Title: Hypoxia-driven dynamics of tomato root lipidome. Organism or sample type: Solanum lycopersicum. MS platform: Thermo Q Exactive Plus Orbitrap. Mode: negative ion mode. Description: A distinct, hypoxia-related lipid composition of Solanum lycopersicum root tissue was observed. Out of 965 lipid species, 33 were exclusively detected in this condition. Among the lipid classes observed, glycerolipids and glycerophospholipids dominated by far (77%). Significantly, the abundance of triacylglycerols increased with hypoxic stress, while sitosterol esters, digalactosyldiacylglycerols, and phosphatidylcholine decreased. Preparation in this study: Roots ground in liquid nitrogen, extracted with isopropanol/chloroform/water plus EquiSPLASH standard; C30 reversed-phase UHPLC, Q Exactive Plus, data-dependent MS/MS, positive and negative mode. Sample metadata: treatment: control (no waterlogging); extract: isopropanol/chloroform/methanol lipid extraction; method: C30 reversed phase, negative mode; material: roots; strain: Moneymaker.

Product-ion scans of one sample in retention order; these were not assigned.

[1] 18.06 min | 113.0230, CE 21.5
68.994 : 100.0

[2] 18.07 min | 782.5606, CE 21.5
158.974 : 100.0 / 115.919 : 36.9 / 100.932 : 12.2

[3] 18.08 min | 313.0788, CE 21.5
91.021 : 100.0 / 75.007 : 17.9 / 156.813 : 9.5 / 287.320 : 7.7 / 178.845 : 7.6 / 153.126 : 7.6 / 110.880 : 7.3 / 195.889 : 7.1

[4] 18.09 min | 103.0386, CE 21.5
57.033 : 100.0 / 103.039 : 28.9 / 59.049 : 23.8 / 100.925 : 13.5

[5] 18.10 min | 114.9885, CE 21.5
99.924 : 100.0 / 68.994 : 54.1 / 97.930 : 8.8 / 98.024 : 4.0 / 69.084 : 3.6

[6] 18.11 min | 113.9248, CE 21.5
68.994 : 100.0 / 113.925 : 99.6 / 69.998 : 90.8 / 97.930 : 9.4 / 57.033 : 4.1 / 59.049 : 3.4

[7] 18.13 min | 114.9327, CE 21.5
114.933 : 100.0 / 99.924 : 57.6 / 68.994 : 35.1 / 97.930 : 11.7

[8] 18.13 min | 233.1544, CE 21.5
233.154 : 100.0 / 188.942 : 2.4 / 200.939 : 2.0 / 201.940 : 2.0 / 145.995 : 1.3 / 168.972 : 1.3 / 109.115 : 1.3 / 104.044 : 1.2

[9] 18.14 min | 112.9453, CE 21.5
68.994 : 100.0 / 69.261 : 3.6

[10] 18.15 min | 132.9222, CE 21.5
115.919 : 100.0 / 132.922 : 21.0 / 100.932 : 5.5 / 116.920 : 4.6

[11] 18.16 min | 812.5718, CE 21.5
158.974 : 100.0 / 115.919 : 38.8 / 100.932 : 14.1 / 112.984 : 4.0

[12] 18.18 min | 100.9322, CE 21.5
100.932 : 100.0 / 100.925 : 38.7 / 99.924 : 33.7 / 100.944 : 16.4

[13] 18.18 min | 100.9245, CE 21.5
100.925 : 100.0 / 90.076 : 1.6 / 57.033 : 1.6

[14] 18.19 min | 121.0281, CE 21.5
121.028 : 100.0 / 71.171 : 10.9 / 71.167 : 7.2 / 100.455 : 4.6 / 71.174 : 4.6 / 61.316 : 3.7 / 65.966 : 3.4

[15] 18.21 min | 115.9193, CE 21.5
115.919 : 100.0 / 99.924 : 10.9

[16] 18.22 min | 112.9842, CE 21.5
68.994 : 100.0 / 112.984 : 10.2

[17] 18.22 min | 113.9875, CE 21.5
68.994 : 100.0 / 69.998 : 88.7 / 113.988 : 20.0 / 97.930 : 9.9

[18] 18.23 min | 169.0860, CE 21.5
125.096 : 100.0 / 169.086 : 34.8 / 71.049 : 9.1 / 116.062 : 6.5 / 60.889 : 5.4 / 64.071 : 5.1

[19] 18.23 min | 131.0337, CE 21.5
113.925 : 100.0 / 99.924 : 68.3 / 71.061 : 56.4 / 87.044 : 39.6 / 131.033 : 16.2

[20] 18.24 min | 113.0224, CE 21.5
68.994 : 100.0

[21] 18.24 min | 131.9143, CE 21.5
115.919 : 100.0 / 99.924 : 12.4 / 100.932 : 7.1

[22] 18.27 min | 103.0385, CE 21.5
57.033 : 100.0 / 103.038 : 35.9 / 100.924 : 31.6 / 77.097 : 11.9

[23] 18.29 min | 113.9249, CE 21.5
68.994 : 100.0 / 69.998 : 87.1 / 113.925 : 84.5 / 97.930 : 9.7

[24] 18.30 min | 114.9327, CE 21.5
114.933 : 100.0 / 99.924 : 70.6 / 68.994 : 35.3 / 70.990 : 13.4 / 97.930 : 7.9 / 69.998 : 4.2 / 71.969 : 2.8 / 78.917 : 2.7

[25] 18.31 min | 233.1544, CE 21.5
233.154 : 100.0 / 201.940 : 3.0 / 188.944 : 2.4 / 200.939 : 2.3 / 83.049 : 1.8 / 73.975 : 1.5 / 159.892 : 1.5 / 79.048 : 1.4 / 64.024 : 1.3

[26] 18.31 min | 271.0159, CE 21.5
112.984 : 100.0 / 219.235 : 13.6 / 243.147 : 11.2 / 115.022 : 8.6

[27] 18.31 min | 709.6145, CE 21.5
709.614 : 100.0 / 550.553 : 4.4 / 567.638 : 4.2 / 56.925 : 4.0 / 396.102 : 3.7 / 260.873 : 3.6 / 227.900 : 3.6

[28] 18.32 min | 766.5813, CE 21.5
112.984 : 100.0 / 68.994 : 11.3

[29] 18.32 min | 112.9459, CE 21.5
68.994 : 100.0

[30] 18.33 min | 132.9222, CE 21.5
115.919 : 100.0 / 132.922 : 20.1 / 100.932 : 5.0 / 116.919 : 3.4

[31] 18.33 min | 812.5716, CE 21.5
158.974 : 100.0 / 115.919 : 42.0 / 100.932 : 16.5

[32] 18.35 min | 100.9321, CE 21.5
100.932 : 100.0 / 100.924 : 43.2 / 99.924 : 33.1 / 100.944 : 12.8

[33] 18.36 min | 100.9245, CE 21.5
100.925 : 100.0 / 52.026 : 1.8

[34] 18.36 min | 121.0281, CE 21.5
121.028 : 100.0 / 71.170 : 13.0 / 71.174 : 7.2 / 71.165 : 4.1 / 79.441 : 3.6 / 69.825 : 3.5 / 61.685 : 3.4 / 112.972 : 3.2 / 113.434 : 3.2

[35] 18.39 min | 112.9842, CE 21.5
68.994 : 100.0 / 112.984 : 9.8

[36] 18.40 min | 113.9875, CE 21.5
68.994 : 100.0 / 69.998 : 92.0 / 113.988 : 18.9 / 97.930 : 10.2

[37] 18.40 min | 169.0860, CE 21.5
125.096 : 100.0 / 169.086 : 31.4 / 71.049 : 12.0 / 94.035 : 10.2 / 140.144 : 7.7 / 115.876 : 7.0

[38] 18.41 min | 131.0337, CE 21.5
113.925 : 100.0 / 87.043 : 60.4 / 99.924 : 56.8 / 131.033 : 23.2 / 85.065 : 19.4 / 54.059 : 11.6

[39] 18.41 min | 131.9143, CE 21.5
115.919 : 100.0 / 99.924 : 10.7 / 70.900 : 10.3 / 100.932 : 5.8 / 70.904 : 4.3

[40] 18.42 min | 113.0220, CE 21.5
68.994 : 100.0

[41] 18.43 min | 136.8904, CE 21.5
136.890 : 100.0 / 93.033 : 24.3 / 93.044 : 8.7 / 72.101 : 5.1 / 128.170 : 4.4

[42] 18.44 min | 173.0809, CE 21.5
173.081 : 100.0 / 111.080 : 46.5 / 116.927 : 20.0 / 99.924 : 16.6 / 115.919 : 15.5 / 129.878 : 12.5 / 104.025 : 7.1 / 77.911 : 6.3 / 135.927 : 5.2

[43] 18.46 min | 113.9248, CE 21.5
68.994 : 100.0 / 69.998 : 97.5 / 113.925 : 76.8 / 97.930 : 8.1

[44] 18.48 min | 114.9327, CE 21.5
114.933 : 100.0 / 99.924 : 56.0 / 68.994 : 52.4 / 70.989 : 13.0 / 97.930 : 9.0

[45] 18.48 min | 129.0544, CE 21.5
85.028 : 100.0 / 101.023 : 84.1 / 99.924 : 64.2

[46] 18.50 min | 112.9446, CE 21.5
68.994 : 100.0

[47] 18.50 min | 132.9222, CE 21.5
115.919 : 100.0 / 132.922 : 23.0 / 100.932 : 5.0 / 116.919 : 3.9

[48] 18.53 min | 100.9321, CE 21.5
100.932 : 100.0 / 100.925 : 38.0 / 99.924 : 31.1 / 100.944 : 14.5 / 100.902 : 1.2 / 101.023 : 1.1 / 100.965 : 0.9

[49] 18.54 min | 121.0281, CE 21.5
121.028 : 100.0 / 71.172 : 10.3 / 71.168 : 7.7 / 99.332 : 4.1 / 57.544 : 3.8 / 71.165 : 3.7 / 80.581 : 3.5 / 52.545 : 3.2 / 55.937 : 3.2

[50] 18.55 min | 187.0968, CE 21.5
187.097 : 100.0 / 125.096 : 43.4 / 159.893 : 25.1 / 142.897 : 18.2 / 143.898 : 16.7 / 158.892 : 16.6 / 113.924 : 4.0 / 99.924 : 3.8 / 133.168 : 2.8 / 100.933 : 2.4

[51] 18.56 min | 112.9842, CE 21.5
68.994 : 100.0 / 112.984 : 9.9

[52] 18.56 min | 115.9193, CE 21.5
115.919 : 100.0 / 99.924 : 11.1 / 70.220 : 4.1

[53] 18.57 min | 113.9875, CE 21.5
68.994 : 100.0 / 69.998 : 97.5 / 113.988 : 17.2 / 59.049 : 4.5 / 97.930 : 4.5

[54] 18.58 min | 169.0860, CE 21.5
125.096 : 100.0 / 169.086 : 45.5 / 125.059 : 14.5 / 71.049 : 8.6 / 86.123 : 6.7 / 144.965 : 6.3 / 57.942 : 6.2

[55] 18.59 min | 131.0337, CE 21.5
113.925 : 100.0 / 87.044 : 54.6 / 99.924 : 40.8 / 131.034 : 26.4 / 77.076 : 13.4

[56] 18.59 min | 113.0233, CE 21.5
68.994 : 100.0

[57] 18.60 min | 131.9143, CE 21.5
115.919 : 100.0 / 69.907 : 24.8 / 99.924 : 8.8 / 100.932 : 5.3

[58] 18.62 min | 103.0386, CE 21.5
57.033 : 100.0 / 59.049 : 24.3 / 103.039 : 22.7 / 100.925 : 16.5 / 50.914 : 8.9

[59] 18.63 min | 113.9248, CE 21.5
68.994 : 100.0 / 69.998 : 93.0 / 113.925 : 74.4 / 97.930 : 6.0 / 59.049 : 5.0

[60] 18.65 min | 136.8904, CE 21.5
136.891 : 100.0 / 93.033 : 15.6 / 93.044 : 14.6

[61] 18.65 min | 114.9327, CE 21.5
114.933 : 100.0 / 99.924 : 67.8 / 68.994 : 50.3 / 70.990 : 14.8 / 97.930 : 7.7 / 71.049 : 3.1 / 51.978 : 3.0

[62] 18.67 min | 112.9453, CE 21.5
68.994 : 100.0

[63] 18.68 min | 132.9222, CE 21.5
115.919 : 100.0 / 132.922 : 20.2 / 100.932 : 5.5 / 116.919 : 3.7

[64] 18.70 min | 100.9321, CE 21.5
100.932 : 100.0 / 100.925 : 39.0 / 99.924 : 36.5 / 100.944 : 15.0

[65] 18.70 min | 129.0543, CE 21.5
129.054 : 100.0 / 85.028 : 73.9 / 114.948 : 70.9 / 99.925 : 70.0 / 104.117 : 60.4

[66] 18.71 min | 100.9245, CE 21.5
100.932 : 100.0 / 100.925 : 40.7 / 99.924 : 32.9 / 100.944 : 18.1

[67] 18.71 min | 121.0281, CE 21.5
121.028 : 100.0 / 71.172 : 9.9 / 71.168 : 6.4 / 50.250 : 3.7 / 77.144 : 3.4 / 83.915 : 3.2 / 76.806 : 3.2 / 107.449 : 3.2 / 109.803 : 3.0

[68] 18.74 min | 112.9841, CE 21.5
68.994 : 100.0 / 112.984 : 10.0

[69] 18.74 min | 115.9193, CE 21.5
115.919 : 100.0 / 99.924 : 10.0 / 97.930 : 0.6

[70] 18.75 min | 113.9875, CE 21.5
68.994 : 100.0 / 69.998 : 92.0 / 113.987 : 19.9 / 97.930 : 10.8 / 59.049 : 3.8

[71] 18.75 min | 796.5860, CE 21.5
277.217 : 100.0 / 796.587 : 50.6 / 339.326 : 30.9 / 158.974 : 13.7 / 536.374 : 6.6 / 115.919 : 4.2 / 692.685 : 3.1

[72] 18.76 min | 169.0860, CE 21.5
125.096 : 100.0 / 169.086 : 39.0 / 125.059 : 7.9 / 167.038 : 6.0

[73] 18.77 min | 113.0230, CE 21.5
68.994 : 100.0

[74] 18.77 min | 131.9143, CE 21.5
115.919 : 100.0 / 70.180 : 14.1 / 99.924 : 12.1 / 100.932 : 7.8 / 70.176 : 5.1

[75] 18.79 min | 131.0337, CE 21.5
113.925 : 100.0 / 99.925 : 52.0 / 87.044 : 50.7 / 131.034 : 17.6 / 85.064 : 14.1 / 126.937 : 10.3 / 103.013 : 9.7

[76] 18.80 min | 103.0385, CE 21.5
57.033 : 100.0 / 103.039 : 30.6 / 100.924 : 27.0 / 59.049 : 19.4 / 100.092 : 10.7

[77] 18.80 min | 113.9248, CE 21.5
69.998 : 100.0 / 68.994 : 98.9 / 113.925 : 70.5 / 97.930 : 12.9 / 59.049 : 3.7

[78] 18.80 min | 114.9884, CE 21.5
99.924 : 100.0 / 68.994 : 47.8 / 97.930 : 13.9 / 114.989 : 5.6 / 74.068 : 4.7

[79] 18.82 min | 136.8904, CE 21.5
136.891 : 100.0 / 93.033 : 12.2 / 93.044 : 5.8 / 79.016 : 3.8

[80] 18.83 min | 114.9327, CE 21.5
114.933 : 100.0 / 99.924 : 77.6 / 68.994 : 43.5 / 70.990 : 17.4 / 97.930 : 11.7 / 50.006 : 3.2

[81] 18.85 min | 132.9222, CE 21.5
115.919 : 100.0 / 132.922 : 18.1 / 100.932 : 5.4 / 116.920 : 3.8

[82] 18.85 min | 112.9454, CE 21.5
68.994 : 100.0 / 69.262 : 3.0

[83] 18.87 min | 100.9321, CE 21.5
100.932 : 100.0 / 68.080 : 1.0

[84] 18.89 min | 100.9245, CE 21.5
100.932 : 100.0 / 100.925 : 40.2 / 99.924 : 30.4 / 100.944 : 14.1

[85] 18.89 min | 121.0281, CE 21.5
121.028 : 100.0 / 70.261 : 15.5 / 70.265 : 11.4 / 67.829 : 3.2 / 64.378 : 3.0 / 64.713 : 2.7 / 53.300 : 2.6 / 61.814 : 2.6

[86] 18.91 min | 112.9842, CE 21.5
68.994 : 100.0 / 112.984 : 9.7

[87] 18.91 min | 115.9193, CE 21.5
115.919 : 100.0 / 99.924 : 10.7

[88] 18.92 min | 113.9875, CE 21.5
68.994 : 100.0 / 69.998 : 87.0 / 113.988 : 18.8 / 97.930 : 7.8

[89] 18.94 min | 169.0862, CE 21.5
125.096 : 100.0 / 169.087 : 39.4 / 154.061 : 8.1 / 117.850 : 6.1

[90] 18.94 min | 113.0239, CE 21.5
68.994 : 100.0

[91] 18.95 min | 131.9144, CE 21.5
115.919 : 100.0 / 99.924 : 11.8 / 100.932 : 7.7

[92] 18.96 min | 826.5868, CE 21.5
158.974 : 100.0 / 115.919 : 39.0 / 100.932 : 14.5 / 132.922 : 3.4 / 718.108 : 3.2

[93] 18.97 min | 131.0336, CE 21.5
113.925 : 100.0 / 99.924 : 51.3 / 87.044 : 38.7 / 131.034 : 23.8 / 85.064 : 19.6

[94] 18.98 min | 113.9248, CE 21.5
68.994 : 100.0 / 69.998 : 89.3 / 113.925 : 89.1 / 97.930 : 11.1

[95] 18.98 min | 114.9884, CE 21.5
99.924 : 100.0 / 68.994 : 45.1 / 97.930 : 11.8 / 114.988 : 6.0

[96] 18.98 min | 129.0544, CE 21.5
71.171 : 100.0 / 71.168 : 85.2 / 85.028 : 82.2 / 99.924 : 60.6 / 57.784 : 41.7 / 81.658 : 41.6 / 124.343 : 40.1 / 51.478 : 37.4 / 53.087 : 33.5 / 69.434 : 33.2

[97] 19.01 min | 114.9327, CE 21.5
114.933 : 100.0 / 99.924 : 58.4 / 68.994 : 36.1 / 70.992 : 13.6 / 97.930 : 8.3 / 71.049 : 2.4

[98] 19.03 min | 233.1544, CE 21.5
233.154 : 100.0 / 219.219 : 3.1 / 188.942 : 2.6 / 200.940 : 2.4 / 201.941 : 1.6 / 79.968 : 1.6 / 136.995 : 1.4 / 83.049 : 1.4 / 57.077 : 1.4 / 110.896 : 1.4

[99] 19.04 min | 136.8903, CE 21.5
136.891 : 100.0 / 93.033 : 21.2 / 93.044 : 10.5 / 132.947 : 5.9 / 94.883 : 4.6 / 53.957 : 3.8

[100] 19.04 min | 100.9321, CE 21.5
100.932 : 100.0 / 60.069 : 0.7

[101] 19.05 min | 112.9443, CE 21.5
68.994 : 100.0

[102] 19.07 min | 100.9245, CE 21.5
100.925 : 100.0 / 69.029 : 2.0

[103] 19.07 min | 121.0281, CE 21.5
121.028 : 100.0 / 70.262 : 24.6 / 75.192 : 3.6 / 68.670 : 3.2 / 94.695 : 3.1 / 96.887 : 3.1

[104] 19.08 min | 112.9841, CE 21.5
68.994 : 100.0 / 112.984 : 10.8

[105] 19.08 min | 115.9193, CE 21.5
115.919 : 100.0 / 99.924 : 9.9

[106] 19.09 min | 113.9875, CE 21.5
68.994 : 100.0 / 69.998 : 79.2 / 113.988 : 17.2 / 97.930 : 10.1

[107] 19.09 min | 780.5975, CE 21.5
112.984 : 100.0 / 68.994 : 11.1

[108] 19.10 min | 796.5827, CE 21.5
158.974 : 100.0 / 277.217 : 65.8 / 796.582 : 39.1 / 115.919 : 30.5 / 339.327 : 18.9 / 100.932 : 11.2 / 219.229 : 8.3 / 536.376 : 5.0 / 77.952 : 3.6 / 216.956 : 3.5

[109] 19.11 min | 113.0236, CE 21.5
68.994 : 100.0

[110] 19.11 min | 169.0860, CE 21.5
125.096 : 100.0 / 169.086 : 43.0 / 71.049 : 7.4 / 67.094 : 6.1 / 116.135 : 5.3 / 129.083 : 5.3

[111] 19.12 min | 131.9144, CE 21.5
115.919 : 100.0 / 99.924 : 13.4 / 100.932 : 7.3

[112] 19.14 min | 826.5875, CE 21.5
158.974 : 100.0 / 115.919 : 38.2 / 100.932 : 16.2

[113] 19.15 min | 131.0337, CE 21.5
113.925 : 100.0 / 87.044 : 57.4 / 99.924 : 57.0 / 85.064 : 30.8 / 131.034 : 28.3 / 116.118 : 12.6

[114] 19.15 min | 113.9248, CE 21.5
68.994 : 100.0 / 69.998 : 86.3 / 113.925 : 76.9 / 97.930 : 9.2 / 59.049 : 3.2

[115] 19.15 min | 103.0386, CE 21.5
57.033 : 100.0 / 103.039 : 32.2 / 100.925 : 18.6 / 59.049 : 17.4 / 79.965 : 12.3

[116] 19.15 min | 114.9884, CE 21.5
99.924 : 100.0 / 68.994 : 49.7 / 69.906 : 26.1 / 69.910 : 14.4 / 97.930 : 11.4 / 114.988 : 9.1 / 71.049 : 4.5

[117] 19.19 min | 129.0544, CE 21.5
85.028 : 100.0 / 99.924 : 99.9 / 89.052 : 75.7 / 56.023 : 64.4

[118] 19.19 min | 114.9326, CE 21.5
114.933 : 100.0 / 99.924 : 68.8 / 68.994 : 38.3 / 70.993 : 10.5 / 97.930 : 9.1 / 70.989 : 5.9
